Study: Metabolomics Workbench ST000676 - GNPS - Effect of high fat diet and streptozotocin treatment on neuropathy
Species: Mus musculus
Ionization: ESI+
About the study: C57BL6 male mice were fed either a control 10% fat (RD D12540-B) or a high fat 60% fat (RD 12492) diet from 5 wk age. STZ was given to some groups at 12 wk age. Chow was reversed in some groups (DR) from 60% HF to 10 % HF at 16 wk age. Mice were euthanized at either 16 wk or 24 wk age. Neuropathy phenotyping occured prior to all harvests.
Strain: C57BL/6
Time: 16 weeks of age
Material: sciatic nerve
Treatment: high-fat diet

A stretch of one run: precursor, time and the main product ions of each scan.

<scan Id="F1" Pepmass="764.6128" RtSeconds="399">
<mzs>764.609 747.608 747.573 729.592 721.481 706.555 706.530 623.503 601.516 579.532 184.073 164.008</mzs>
<intensities>100.0 1.4 0.7 3.0 1.4 2.6 4.9 19.4 0.8 17.4 12.4 0.6</intensities>
</scan>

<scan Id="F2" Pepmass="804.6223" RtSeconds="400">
<mzs>746.566 663.539 619.565 605.547 184.074</mzs>
<intensities>100.0 3.1 32.5 38.1 12.0</intensities>
</scan>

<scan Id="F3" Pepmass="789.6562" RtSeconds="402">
<mzs>731.605 605.554 604.536 603.531 184.073</mzs>
<intensities>78.1 6.6 100.0 9.5 20.2</intensities>
</scan>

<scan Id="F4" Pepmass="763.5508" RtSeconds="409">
<mzs>761.158 187.080 186.077 185.076 184.073</mzs>
<intensities>6.3 4.5 34.4 46.7 100.0</intensities>
</scan>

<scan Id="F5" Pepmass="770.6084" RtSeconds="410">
<mzs>770.603 763.599 762.590 761.592 760.581 752.603 629.541 628.541 608.561 590.549 574.558 572.535 560.533 262.252 184.073</mzs>
<intensities>100.0 2.2 6.5 7.2 3.0 60.1 14.1 2.2 2.4 22.4 1.9 18.8 2.9 7.0 12.8</intensities>
</scan>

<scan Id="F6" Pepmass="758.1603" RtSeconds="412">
<mzs>755.606 755.584 740.604 733.626 185.076 184.073</mzs>
<intensities>5.7 4.3 10.3 3.6 3.0 100.0</intensities>
</scan>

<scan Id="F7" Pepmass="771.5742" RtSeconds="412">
<mzs>761.585 760.578 753.601 723.493 630.545 629.543 628.534 609.560 599.500 591.554 573.544 572.541 263.256 262.255 185.076 184.073</mzs>
<intensities>7.7 100.0 77.6 12.2 35.7 7.7 8.8 3.7 7.5 29.3 21.8 4.7 4.0 6.4 4.8 49.6</intensities>
</scan>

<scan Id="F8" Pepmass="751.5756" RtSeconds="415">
<mzs>749.148 733.534 610.525 609.523 485.285 484.282 391.279 390.276 388.291 387.289 364.260 362.276 361.273 293.303 292.298 270.227 269.225 203.179</mzs>
<intensities>4.4 9.9 81.0 6.4 11.4 7.9 62.9 68.0 6.3 5.5 3.1 100.0 93.1 3.1 4.1 3.2 3.6 5.0</intensities>
</scan>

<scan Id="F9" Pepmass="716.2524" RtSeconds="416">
<mzs>601.531 577.531 575.555 575.500 463.311 450.302 377.266 341.290 340.298 339.286 326.281 184.068</mzs>
<intensities>33.2 4.2 7.0 100.0 7.5 5.6 6.8 3.2 12.9 6.4 12.6 7.5</intensities>
</scan>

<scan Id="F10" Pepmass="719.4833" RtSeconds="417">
<mzs>578.522 577.519</mzs>
<intensities>100.0 18.7</intensities>
</scan>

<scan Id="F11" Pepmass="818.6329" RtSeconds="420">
<mzs>760.585 677.549 633.580 184.073</mzs>
<intensities>38.5 28.2 100.0 5.0</intensities>
</scan>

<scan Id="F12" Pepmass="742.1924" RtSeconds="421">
<mzs>725.481 724.649 724.601 627.558 627.528 603.558 601.519 562.580 562.554 341.304 265.262 184.077</mzs>
<intensities>9.8 6.5 100.0 12.1 36.0 11.9 31.2 11.5 41.7 4.5 3.9 5.8</intensities>
</scan>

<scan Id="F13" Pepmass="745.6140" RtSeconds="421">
<mzs>604.538 603.536 265.254 184.074</mzs>
<intensities>100.0 29.6 3.3 4.6</intensities>
</scan>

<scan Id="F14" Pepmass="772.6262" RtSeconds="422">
<mzs>772.620 754.621 631.549 630.544 629.544 610.578 603.536 592.568 574.557 184.074</mzs>
<intensities>100.0 12.1 13.7 3.4 4.6 99.4 4.0 67.6 6.6 7.0</intensities>
</scan>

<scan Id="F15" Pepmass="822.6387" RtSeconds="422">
<mzs>822.630 804.636 681.573 660.601 642.585 637.588 626.589 624.572 264.269</mzs>
<intensities>94.7 100.0 15.0 4.9 33.1 4.0 3.6 27.5 9.7</intensities>
</scan>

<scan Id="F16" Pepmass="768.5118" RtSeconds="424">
<mzs>627.531 341.304</mzs>
<intensities>100.0 17.0</intensities>
</scan>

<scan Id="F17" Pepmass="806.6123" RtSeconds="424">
<mzs>806.608 788.637 748.578 644.597 626.584 608.574 262.252 184.072</mzs>
<intensities>100.0 69.7 8.2 6.1 32.7 8.3 13.8 9.4</intensities>
</scan>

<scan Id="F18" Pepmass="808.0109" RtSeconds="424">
<mzs>789.642 749.582 749.500 645.595 627.586 626.600 625.512 609.580 263.255 262.251 184.073</mzs>
<intensities>100.0 7.3 3.6 4.8 42.9 3.7 3.2 11.6 8.9 14.7 5.6</intensities>
</scan>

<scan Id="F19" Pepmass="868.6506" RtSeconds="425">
<mzs>810.599 683.595 184.073</mzs>
<intensities>100.0 83.3 9.4</intensities>
</scan>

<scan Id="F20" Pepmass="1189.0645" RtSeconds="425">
<mzs>1189.063 1184.055 1183.716 1183.383 1177.714 1173.255 1139.379 1121.014 1120.695 1120.358 1087.339 1050.189 993.641 937.108 887.565 289.153</mzs>
<intensities>9.5 6.1 29.8 100.0 5.8 10.8 3.1 3.3 8.2 32.7 8.6 6.7 6.0 6.9 4.2 5.1</intensities>
</scan>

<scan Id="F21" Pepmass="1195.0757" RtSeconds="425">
<mzs>1195.069 1189.393 1184.050 1183.714 1183.371 1178.031 1173.753 1139.712 1121.024 1120.693 1087.675 289.148</mzs>
<intensities>7.4 11.5 15.0 100.0 5.4 3.0 3.4 4.1 4.2 20.7 5.0 3.1</intensities>
</scan>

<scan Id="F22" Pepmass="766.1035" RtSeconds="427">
<mzs>749.555 747.557 723.501 723.488 723.471 625.573 625.521 624.588 624.542 624.508 604.561 603.540 586.543 580.547 580.520 453.332 405.309 404.283 389.307 388.291 387.294 379.281 378.282 378.267 377.273 362.281 362.263 361.272 294.288 293.287 280.295 262.251 186.086 185.076 184.073 164.011</mzs>
<intensities>6.0 13.3 3.9 17.1 9.8 3.7 66.2 17.1 54.6 12.8 24.0 22.2 11.2 5.9 7.1 4.7 10.3 4.4 15.2 100.0 66.8 29.5 31.8 4.0 4.3 20.2 4.6 15.3 6.3 7.5 9.4 7.9 4.0 6.0 30.5 6.2</intensities>
</scan>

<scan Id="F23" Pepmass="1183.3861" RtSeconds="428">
<mzs>1183.384 1178.057 1178.021 1177.701 1177.365 1173.764 1173.260 1139.709 1139.370 1123.735 1123.699 1121.031 1120.700 1120.363 1087.673 1087.337 1050.686 1050.193 1049.643 1014.572 993.649 937.625 937.113 927.519 909.506 902.481 887.572 831.017 803.387 781.488 671.342 614.324 588.311 402.233 385.203 289.153</mzs>
<intensities>100.0 2.1 1.5 6.3 1.5 1.5 6.9 1.3 4.9 2.7 1.4 1.3 5.2 26.1 2.3 7.6 1.2 6.1 2.6 3.3 5.8 1.2 6.7 1.2 1.3 1.4 2.5 1.5 1.4 1.3 1.2 2.8 1.8 1.6 1.3 3.7</intensities>
</scan>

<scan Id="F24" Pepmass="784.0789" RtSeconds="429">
<mzs>776.599 766.627 766.599 765.635 726.535 724.515 724.490 724.469 643.534 642.549 641.564 621.628 621.590 603.625 603.584 600.521 600.496 599.502 591.517 579.535 578.522 280.259 184.073 146.978</mzs>
<intensities>5.6 19.3 12.0 9.2 3.6 31.5 21.1 23.9 5.1 62.2 10.2 13.3 8.3 7.4 4.9 12.3 24.7 21.3 3.3 4.8 6.4 3.4 100.0 4.5</intensities>
</scan>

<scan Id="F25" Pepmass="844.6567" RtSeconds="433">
<mzs>786.600 659.598</mzs>
<intensities>20.4 100.0</intensities>
</scan>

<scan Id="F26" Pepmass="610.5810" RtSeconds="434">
<mzs>610.580 592.563 575.495 574.554 562.558 282.278 264.268 252.270</mzs>
<intensities>46.6 100.0 9.4 27.7 7.4 5.2 37.9 8.0</intensities>
</scan>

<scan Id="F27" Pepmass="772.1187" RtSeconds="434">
<mzs>754.618 630.553 610.573 592.565 574.553 562.554 264.268 184.072</mzs>
<intensities>100.0 3.2 4.6 36.1 30.0 4.6 11.7 8.4</intensities>
</scan>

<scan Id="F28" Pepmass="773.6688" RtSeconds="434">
<mzs>755.621 611.580 593.569 592.565 577.572 575.558 574.554 563.558 265.271 264.268</mzs>
<intensities>100.0 5.8 46.7 9.7 5.2 36.2 7.8 7.5 8.6 12.0</intensities>
</scan>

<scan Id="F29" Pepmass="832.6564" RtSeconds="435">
<mzs>832.658 814.658 774.603 652.601 647.600 184.073</mzs>
<intensities>53.0 11.8 100.0 4.2 17.2 12.2</intensities>
</scan>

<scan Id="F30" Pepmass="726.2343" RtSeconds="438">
<mzs>585.535 585.506 462.319 390.272 388.261 339.299 339.284 337.272</mzs>
<intensities>45.8 11.5 10.2 56.1 56.0 21.8 78.5 100.0</intensities>
</scan>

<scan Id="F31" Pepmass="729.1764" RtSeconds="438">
<mzs>711.549 710.547 588.543 587.539 463.302 462.298 391.281 390.277 340.294 339.289 292.301</mzs>
<intensities>3.1 3.9 21.2 27.1 3.4 8.4 19.4 58.0 30.2 100.0 5.6</intensities>
</scan>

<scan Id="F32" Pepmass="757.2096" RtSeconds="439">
<mzs>746.585 739.629 738.621 595.584 594.572 588.538 587.533 577.574 576.569 559.571 558.557 312.324 282.276 265.273 264.269 252.267</mzs>
<intensities>3.5 74.5 100.0 6.7 12.0 4.6 3.6 29.5 52.7 5.9 11.0 3.6 5.6 8.7 43.8 4.9</intensities>
</scan>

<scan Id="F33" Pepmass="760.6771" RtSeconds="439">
<mzs>758.212 742.628 185.076 184.073 125.000</mzs>
<intensities>6.9 11.1 27.8 100.0 4.4</intensities>
</scan>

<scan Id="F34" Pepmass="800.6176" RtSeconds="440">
<mzs>800.621 783.591 782.639 638.603 621.541 620.590 619.582 618.585 603.533 602.576 601.573 600.563 341.305 339.290 337.272 263.246 262.253 184.073</mzs>
<intensities>100.0 1.0 27.1 3.0 7.8 7.9 2.2 1.3 23.0 4.7 1.6 1.3 13.6 2.4 11.3 2.1 1.3 10.6</intensities>
</scan>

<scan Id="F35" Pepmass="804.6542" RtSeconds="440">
<mzs>746.605 663.569 540.345 417.335 415.317 390.276 389.303 388.261 184.073</mzs>
<intensities>100.0 19.6 3.6 48.4 16.1 4.7 4.1 17.1 14.9</intensities>
</scan>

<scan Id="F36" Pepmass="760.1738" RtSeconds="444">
<mzs>742.635 741.630 579.577 184.073</mzs>
<intensities>4.0 17.8 4.2 100.0</intensities>
</scan>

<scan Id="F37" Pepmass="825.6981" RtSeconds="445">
<mzs>807.654 663.612 645.599 644.596 627.588 626.587 615.589 265.272 264.268</mzs>
<intensities>100.0 3.6 32.1 5.7 26.6 4.1 3.6 3.6 5.9</intensities>
</scan>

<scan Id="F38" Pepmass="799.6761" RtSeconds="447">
<mzs>788.603 782.644 781.635 764.635 751.545 751.511 658.571 657.589 657.567 656.568 637.591 619.583 618.573 601.575 600.571 263.255 262.253 184.073</mzs>
<intensities>43.2 6.1 100.0 3.6 3.2 3.6 41.9 3.0 3.8 6.8 4.9 48.2 7.4 26.9 5.8 4.9 6.6 15.8</intensities>
</scan>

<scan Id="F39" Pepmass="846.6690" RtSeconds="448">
<mzs>788.615 661.610 184.073</mzs>
<intensities>74.5 100.0 7.7</intensities>
</scan>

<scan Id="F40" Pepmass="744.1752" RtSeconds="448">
<mzs>742.221 603.554 603.526 404.303 339.282 184.075</mzs>
<intensities>8.9 39.0 100.0 8.8 8.1 48.5</intensities>
</scan>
